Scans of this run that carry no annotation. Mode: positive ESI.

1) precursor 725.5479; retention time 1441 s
60.0564 100
60.0817 20
67.0550 7
77.9696 9
95.0859 12
147.1168 7
166.8626 5
228.0443 8
228.0641 9
369.3476 8
449.7891 6

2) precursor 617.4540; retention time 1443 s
116.0794 83
148.1505 95
176.0579 91
177.8392 82
237.8220 91
302.7679 100
615.7483 99

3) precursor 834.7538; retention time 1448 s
67.0550 53
71.0858 28
71.9484 33
81.0705 63
85.1022 28
91.0581 56
95.0860 79
107.9961 36
184.0735 100

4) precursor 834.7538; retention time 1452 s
63.9987 37
67.0549 40
75.8722 45
81.0704 68
91.0577 49
95.0861 78
110.9190 40
184.0729 100
242.7596 44
300.0616 44
426.8789 50
445.4602 42

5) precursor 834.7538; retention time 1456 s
69.0712 49
81.0705 50
91.0579 100
95.0860 51
109.1017 45
184.0736 73
217.2421 46
258.8275 53
267.0441 49
279.1960 43
375.0784 40
405.8305 52
564.9079 46
566.1048 51
704.2184 47

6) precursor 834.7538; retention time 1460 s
67.0551 44
79.9056 35
81.0704 54
83.0860 39
86.0970 53
89.0601 36
95.0859 35
122.9329 34
180.1681 48
184.0730 100
372.3790 37
553.9715 50
652.6462 39
761.6367 48

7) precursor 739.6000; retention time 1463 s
60.0057 27
72.0452 40
89.9943 28
118.0501 54
144.1021 31
191.1330 29
236.1490 100

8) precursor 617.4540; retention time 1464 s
101.0664 85
244.7594 88
279.6899 100
460.3013 98
514.9158 94

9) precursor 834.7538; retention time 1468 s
66.0006 33
67.0552 55
91.0582 44
95.0859 41
159.8709 33
184.0734 100

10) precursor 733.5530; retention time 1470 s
57.0709 19
69.0707 7
71.0863 15
85.1019 9
102.9851 46
109.1012 5
120.9956 100
172.9716 4
193.0166 6
228.0692 8
386.8615 6
574.3671 5
607.5688 6
680.9354 5

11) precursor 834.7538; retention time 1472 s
88.9836 46
91.0575 65
95.0864 55
184.0735 100
208.2331 45
253.2805 51
267.1667 46

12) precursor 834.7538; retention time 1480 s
71.9471 45
81.0708 41
91.0580 100
95.0858 64
111.8817 44
184.0736 82
267.8351 41
308.0658 39
369.3242 43

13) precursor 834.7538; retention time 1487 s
91.0579 52
151.0629 37
161.8904 36
184.0737 100
218.1329 35
269.9712 33
304.0352 39
438.9644 35
693.2683 46

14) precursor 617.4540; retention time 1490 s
64.1690 6
71.4449 100
97.7022 12
97.7083 11
101.1658 5
111.5661 5
119.5783 6
128.0990 5
145.7554 6
192.2962 5

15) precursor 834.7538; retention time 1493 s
86.0971 58
91.0581 51
184.0731 100
201.8791 57
245.8662 53
250.8706 49
570.6783 49
582.9099 52
796.3460 60
822.3772 62

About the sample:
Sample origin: Homo sapiens
Mass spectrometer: Q Exactive Plus
Extract: MTBE/methanol
Material: blood plasma
Clinical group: lean, no diabetes
Data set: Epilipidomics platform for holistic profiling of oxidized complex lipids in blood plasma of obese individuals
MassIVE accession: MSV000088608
